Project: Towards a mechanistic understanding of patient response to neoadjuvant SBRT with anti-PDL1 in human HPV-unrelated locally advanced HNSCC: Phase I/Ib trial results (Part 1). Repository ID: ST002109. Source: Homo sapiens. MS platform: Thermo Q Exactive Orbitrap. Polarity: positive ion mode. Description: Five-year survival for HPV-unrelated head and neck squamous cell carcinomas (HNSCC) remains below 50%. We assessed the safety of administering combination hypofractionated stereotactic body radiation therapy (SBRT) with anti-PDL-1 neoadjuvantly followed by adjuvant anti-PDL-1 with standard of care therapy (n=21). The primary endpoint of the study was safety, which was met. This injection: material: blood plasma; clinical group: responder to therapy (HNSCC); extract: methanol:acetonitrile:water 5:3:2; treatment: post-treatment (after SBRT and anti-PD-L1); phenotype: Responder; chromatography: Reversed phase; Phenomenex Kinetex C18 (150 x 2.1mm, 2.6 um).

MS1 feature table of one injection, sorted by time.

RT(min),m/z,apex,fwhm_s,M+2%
0.56,182.033,2.2e5,2,-
0.56,325.019,1.7e5,2,-
0.56,260.977,1.5e5,2,-
0.56,372.924,1.4e5,2,-
0.56,270.964,1.4e5,2,-
0.56,143.004,1.3e5,2,-
0.56,170.041,1.2e5,2,-
0.56,278.987,1.1e5,2,-
0.56,210.072,1.1e5,2,-
0.56,254.987,9.6e4,1,-
0.56,161.014,8.5e4,2,-
0.56,397.973,7.2e4,1,-
0.56,159.017,2.3e5,2,-
0.56,177.024,1.7e5,2,-
0.56,159.014,1.1e5,2,-
0.56,161.029,9.2e4,2,-
0.56,184.030,8.4e4,2,-
0.56,244.947,6.2e4,2,-
0.57,218.984,1.0e5,2,-
0.57,172.045,8.4e4,2,-
0.57,268.960,2.4e5,1,-
0.57,310.953,2.3e5,2,-
0.57,156.014,2.2e5,2,-
0.57,71.530,2.1e5,2,-
0.57,84.038,2.0e5,2,-
0.57,99.045,2.0e5,2,-
0.57,80.035,2.0e5,3,-
0.57,142.035,2.0e5,3,-
0.57,68.983,1.9e5,3,-
0.57,177.996,1.9e5,2,-
0.57,353.947,1.7e5,2,-
0.57,72.029,1.6e5,2,-
0.57,268.015,1.2e5,2,-
0.57,149.016,1.2e5,2,-
0.57,197.041,1.2e5,2,-
0.57,174.025,1.0e5,2,-
0.58,126.537,2.1e5,2,-
0.58,437.912,1.9e5,2,-
0.58,326.931,1.8e5,2,-
0.58,186.018,1.8e5,3,-
0.58,196.973,1.7e5,2,-
0.58,115.029,1.6e5,4,-
0.58,147.516,1.6e5,2,-
0.58,160.524,1.6e5,1,-
0.58,157.005,1.6e5,2,-
0.58,97.029,1.5e5,5,-
0.58,328.897,1.5e5,2,-
0.58,211.039,1.5e5,1,-
0.58,96.535,1.5e5,2,-
0.58,231.065,1.2e5,2,-
0.58,336.912,1.2e5,1,-
0.58,218.948,1.1e5,2,-
0.58,104.050,1.1e5,2,-
0.58,190.002,1.0e5,3,-
0.58,126.983,9.4e4,2,-
0.58,188.023,9.1e4,2,-
0.58,649.123,2.3e5,5,66
0.58,97.534,2.3e5,1,-
0.58,600.847,2.2e5,1,-
0.58,346.908,2.1e5,2,-
0.58,124.544,1.9e5,3,-
0.58,394.918,1.6e5,1,-
0.58,116.986,8.1e4,3,-
0.59,82.020,2.3e5,2,-
0.59,301.141,2.0e5,7,-
0.59,101.528,2.0e5,2,-
0.59,104.532,1.8e5,1,-
0.59,224.927,1.4e5,1,-
0.59,468.923,1.1e5,1,-
0.59,292.914,2.3e5,1,-
0.59,633.149,2.2e5,4,-
0.59,108.537,2.1e5,3,-
0.59,612.881,2.0e5,2,-
0.59,306.893,2.0e5,1,-
0.59,400.935,2.0e5,1,-
0.59,674.851,1.9e5,1,-
0.59,810.824,1.8e5,1,-
0.59,456.844,1.8e5,1,-
0.59,769.807,1.7e5,2,-
0.59,727.826,1.7e5,2,-
0.59,804.801,1.6e5,3,-
0.59,560.131,1.5e5,6,-
0.59,263.056,1.2e5,4,-
0.60,916.781,2.2e5,2,-
0.60,783.814,2.2e5,2,-
0.60,968.794,2.2e5,1,-
0.60,809.821,2.1e5,1,-
0.60,749.821,2.0e5,1,-
0.60,817.808,1.9e5,1,-
0.60,353.048,1.8e5,4,-
0.60,665.860,1.7e5,1,-
0.60,851.802,1.7e5,1,-
0.60,673.847,1.5e5,2,-
0.60,592.819,1.3e5,1,-
0.60,801.834,1.3e5,1,-
0.60,791.801,1.0e5,1,-
0.60,105.043,2.4e5,3,-
0.60,775.827,2.4e5,1,-
0.60,699.853,2.1e5,1,-
0.60,474.940,2.0e5,2,-
0.60,877.810,1.9e5,1,-
0.60,110.072,1.7e5,4,-
0.60,542.927,1.5e5,2,-
0.60,207.050,1.3e5,2,-
0.60,449.010,9.4e4,1,-
0.60,516.998,8.7e4,2,-
0.60,136.006,8.3e4,2,-
0.60,181.083,8.3e4,2,-
0.60,635.148,8.2e4,3,-
0.61,880.818,2.3e5,2,-
0.61,155.079,2.3e5,7,-
0.61,189.052,1.1e5,4,-
0.61,336.015,1.1e5,2,-
0.61,255.120,9.5e4,2,-
0.61,847.324,9.0e4,2,-
0.61,338.965,8.3e4,2,-
0.62,736.856,2.4e5,1,-
0.62,313.035,2.2e5,3,-
0.62,804.842,2.2e5,2,-
0.62,904.778,2.0e5,1,-
0.62,964.779,2.0e5,1,-
0.62,818.771,1.9e5,1,-
0.62,700.816,1.9e5,1,-
0.62,532.846,1.9e5,2,-
0.62,616.855,1.8e5,1,-
0.62,930.784,1.7e5,1,-
0.62,787.326,1.5e5,1,-
0.62,972.766,1.5e5,1,-
0.62,276.871,1.5e5,1,-
0.62,600.834,1.5e5,1,-
0.62,889.306,1.4e5,2,-
0.62,183.110,1.3e5,2,-
0.62,490.913,1.3e5,1,-
0.62,821.318,1.3e5,2,-
0.62,175.144,1.2e5,3,-
0.62,193.035,1.2e5,2,-
0.62,192.074,1.1e5,2,-
0.62,216.014,1.1e5,2,-
0.62,422.926,1.0e5,2,-
0.62,343.025,8.1e4,2,-
0.62,886.758,2.1e5,1,-
0.62,776.792,1.8e5,1,-
0.62,668.823,1.7e5,1,-
0.62,658.836,1.7e5,2,-
0.62,328.884,1.6e5,2,-
0.62,192.910,1.2e5,2,-
0.62,558.901,9.8e4,2,-
0.62,257.078,8.0e4,3,-
0.62,84.912,7.7e4,1,-
0.63,556.859,2.4e5,1,-
0.63,624.845,2.3e5,1,-
0.63,478.964,2.0e5,1,-
0.63,708.806,1.5e5,1,-
0.63,301.962,1.4e5,1,-
0.63,284.910,2.3e5,1,-
0.63,248.870,2.2e5,1,-
0.63,240.967,2.0e5,1,-
0.63,293.021,1.7e5,1,-
0.63,187.990,1.2e5,1,-
0.64,284.995,2.0e5,5,-
0.64,116.993,1.9e5,1,-
0.64,205.067,1.8e5,2,-
0.64,280.092,1.8e5,2,-
0.64,381.079,1.6e5,2,-
0.64,306.976,1.4e5,4,-
0.64,192.998,9.9e4,2,-
0.64,222.988,9.8e4,2,-
0.64,170.042,2.4e5,3,-
0.64,115.087,2.3e5,4,-
0.64,308.954,2.1e5,1,-
0.64,214.058,1.3e5,1,-
0.64,249.045,1.1e5,3,-
0.65,298.101,2.4e5,2,-
0.65,103.039,1.4e5,1,-
0.65,98.513,1.2e5,6,-
0.65,80.050,1.7e5,2,-
0.65,143.081,1.5e5,2,-
0.65,171.993,1.3e5,1,-
0.65,115.038,1.3e5,2,-
0.65,325.055,9.8e4,1,-
0.66,181.009,2.4e5,2,-
0.66,113.035,2.3e5,2,-
0.66,142.047,2.2e5,2,-
0.66,209.092,2.1e5,2,-
0.66,141.959,2.1e5,2,-
0.66,172.133,2.0e5,2,-
0.66,255.037,2.0e5,2,-
0.66,111.056,2.0e5,67,-
0.66,236.998,2.0e5,1,-
0.66,174.014,1.8e5,2,-
0.66,69.071,1.8e5,1,-
0.66,125.071,1.8e5,68,-
0.66,158.081,1.6e5,68,-
0.66,219.047,1.5e5,4,-
0.66,298.052,1.5e5,4,-
0.66,231.084,1.5e5,1,-
0.66,189.073,1.5e5,2,-
0.66,144.992,1.5e5,2,-
0.66,561.128,1.4e5,4,-
0.66,174.149,1.3e5,8,-
0.66,117.055,1.3e5,65,-
0.66,195.088,1.2e5,70,-
0.66,536.165,9.6e4,5,-
0.66,158.003,1.7e5,3,-
0.66,127.979,1.6e5,2,-
0.66,178.134,1.6e5,2,-
0.66,149.060,1.3e5,2,-
0.66,111.044,1.3e5,68,-
0.66,115.076,9.4e4,68,-
0.66,243.027,9.2e4,3,-
0.66,100.040,9.0e4,68,-
0.66,370.073,6.4e4,4,-
0.67,187.096,2.0e5,68,-
0.67,227.079,1.8e5,2,-
0.67,97.534,1.5e5,2,-
0.67,158.012,1.3e5,2,-
0.67,145.032,7.7e4,1,-
0.67,94.066,7.5e4,4,-
0.67,309.130,2.2e5,10,-
0.67,69.046,2.2e5,7,-
0.67,224.885,1.9e5,1,-
0.67,156.027,1.8e5,2,-
0.67,181.026,1.6e5,6,-
0.67,258.865,1.6e5,1,-
0.67,310.999,1.6e5,1,-
0.67,582.207,1.6e5,1,-
0.67,702.213,1.5e5,8,-
0.67,111.021,1.4e5,5,-
0.67,338.985,1.2e5,1,-
0.67,332.958,1.1e5,1,-
0.67,134.039,1.1e5,4,-
0.67,312.952,9.5e4,1,-
0.67,97.992,9.4e4,2,-
0.67,233.138,8.6e4,5,-
0.67,89.060,8.3e4,67,-
0.67,127.050,7.9e4,21,-
0.67,199.180,7.2e4,7,-
0.67,185.128,6.5e4,4,-
0.68,163.060,2.2e5,9,-
0.68,380.969,2.0e5,1,-
0.68,183.974,1.9e5,2,-
0.68,278.880,1.9e5,1,-
0.68,200.907,1.8e5,2,-
0.68,90.092,1.7e5,32,-
0.68,97.077,1.7e5,7,-
0.68,124.938,1.6e5,3,-
0.68,238.862,1.4e5,2,-
0.68,152.071,1.3e5,67,-
0.68,140.070,1.3e5,11,-
0.68,124.051,1.3e5,68,-
0.68,154.086,1.2e5,68,-
0.68,284.889,1.1e5,1,-
0.68,360.150,1.0e5,6,-
0.68,108.045,1.0e5,68,-
0.68,283.263,9.9e4,67,-
0.68,153.091,9.7e4,67,-
0.68,320.865,9.1e4,1,-
0.69,258.110,2.1e5,3,-
0.69,382.865,1.1e5,3,-
0.69,186.954,8.7e4,2,-
0.69,124.076,8.2e4,65,-
0.70,102.092,1.8e5,11,-
0.70,84.058,1.3e5,6,-
0.70,157.061,1.4e5,6,-
0.70,183.996,1.1e5,4,-
0.70,103.051,1.1e5,68,-
0.70,181.999,1.1e5,3,-
0.70,128.107,1.1e5,67,-
0.70,718.021,7.4e4,3,-
0.70,347.960,6.0e4,2,-
0.70,164.070,4.8e4,63,-
0.70,113.108,3.5e4,3,-
0.71,156.984,1.6e5,6,-
0.71,345.002,1.1e5,3,-
0.71,198.010,1.0e5,4,-
0.71,341.008,8.7e4,2,-
0.71,98.061,8.5e4,66,-
0.71,115.051,6.0e4,10,-
0.71,73.029,4.8e4,63,-
0.71,170.958,4.3e4,2,-
0.71,168.982,4.0e4,6,-
0.72,240.925,1.7e5,4,-
0.72,101.060,1.0e5,68,-
0.72,127.075,9.3e4,5,-
0.72,246.090,8.5e4,4,-
0.72,345.963,6.6e4,2,-
0.72,261.037,6.6e4,2,-
0.72,144.138,6.3e4,9,-
0.72,168.961,5.9e4,9,-
0.72,115.958,5.0e4,9,-
0.72,229.907,4.9e4,4,-
0.72,112.087,4.6e4,43,-
0.72,268.978,4.1e4,59,-
0.72,338.050,2.4e5,8,-
0.72,162.076,2.3e5,7,-
0.72,711.069,2.2e5,8,-
0.72,131.010,2.1e5,4,-
0.72,340.047,2.1e5,8,-
0.72,715.063,2.1e5,8,-
0.72,218.984,2.1e5,5,-
0.72,480.157,2.1e5,42,-
0.72,205.082,1.9e5,7,-
0.72,343.005,1.5e5,3,-
0.72,75.045,1.4e5,7,-
0.72,323.980,1.4e5,5,-
0.72,81.018,1.3e5,9,-
0.72,717.060,1.3e5,8,-
0.72,159.083,1.3e5,69,-
0.72,336.053,1.2e5,7,-
0.72,298.081,1.2e5,67,-
0.72,519.138,1.1e5,9,-
0.72,255.231,1.1e5,66,-
0.72,359.957,1.1e5,5,-
0.72,537.148,1.1e5,6,-
0.72,187.071,1.1e5,5,-
0.72,118.050,1.0e5,6,-
0.72,96.045,1.0e5,67,-
0.72,137.065,1.0e5,68,-
0.72,227.200,9.2e4,67,-
0.72,299.079,9.2e4,57,-
0.72,116.011,8.9e4,4,-
0.72,385.980,8.5e4,3,-
0.72,446.120,8.3e4,9,-
0.72,361.954,8.1e4,5,-
0.72,225.043,8.0e4,56,-
0.72,342.044,7.9e4,7,-
0.72,716.024,6.9e4,3,-
0.72,720.018,6.7e4,3,-
0.72,130.123,6.6e4,8,-
0.72,444.056,6.5e4,5,-
0.72,263.123,6.4e4,3,-
0.72,173.117,6.3e4,65,-
0.72,158.981,5.9e4,5,-
0.72,212.043,5.7e4,4,-
0.72,195.968,5.4e4,4,-
0.72,447.117,5.3e4,8,-
0.72,406.138,5.2e4,5,-
0.72,448.050,4.9e4,5,-
0.72,719.057,4.8e4,7,-
0.72,407.962,4.5e4,1,-
0.72,612.161,4.5e4,43,-
0.72,667.175,4.4e4,6,-
0.72,374.097,4.2e4,6,-
0.72,236.957,3.9e4,3,-
0.72,393.050,3.8e4,6,-
0.72,137.071,3.7e4,60,-
0.72,391.053,3.6e4,6,-
0.72,539.145,3.5e4,9,-
0.72,228.232,3.4e4,7,-
0.73,355.069,2.3e5,9,19
0.73,201.984,2.3e5,4,-
0.73,84.056,2.2e5,68,-
0.73,165.031,2.1e5,68,-
0.73,181.071,2.0e5,8,-
0.73,169.061,1.5e5,3,-
0.73,125.082,1.5e5,11,-
0.73,709.072,1.2e5,8,-
0.73,281.051,8.8e4,50,-
0.73,446.053,7.3e4,3,-
0.73,241.216,7.1e4,65,-
0.73,285.047,6.4e4,7,-
0.73,325.977,5.1e4,3,-
0.73,147.030,5.1e4,3,-
0.73,174.995,4.8e4,7,-
0.73,283.049,4.7e4,7,-
0.73,120.012,3.9e4,3,-
0.73,195.102,3.9e4,11,-
0.73,391.284,3.7e4,19,-
0.73,203.007,3.7e4,2,-
0.73,287.044,4.5e4,7,-
0.73,100.022,3.8e4,3,-
0.74,466.128,3.0e4,3,-
0.75,373.097,1.6e5,11,-
0.75,153.022,9.2e4,5,-
0.75,169.122,7.3e4,66,-
0.75,197.153,5.1e4,65,-
0.75,160.060,4.4e4,7,-
0.75,594.157,4.2e4,5,-
0.75,150.038,4.0e4,3,-
0.75,172.169,3.3e4,6,-
0.75,206.122,3.2e4,3,-
0.75,225.185,3.1e4,6,-
0.75,197.117,3.0e4,12,-
0.75,241.179,3.0e4,4,-
0.75,165.091,3.0e4,10,-
0.75,237.221,2.9e4,3,-
0.75,269.247,2.8e4,4,-
0.75,163.112,2.7e4,3,-
0.75,118.123,2.5e4,3,-
0.75,152.082,2.3e4,4,-
0.75,445.119,2.1e5,23,-
0.75,225.060,1.8e5,68,-
0.75,593.157,6.7e4,10,-
0.75,199.169,6.6e4,65,-
0.75,207.032,6.2e4,55,-
0.75,213.148,4.2e4,65,-
0.75,521.117,3.6e4,4,-
0.75,247.097,3.6e4,8,-
0.75,193.122,2.9e4,8,-
0.75,227.022,2.4e4,2,-
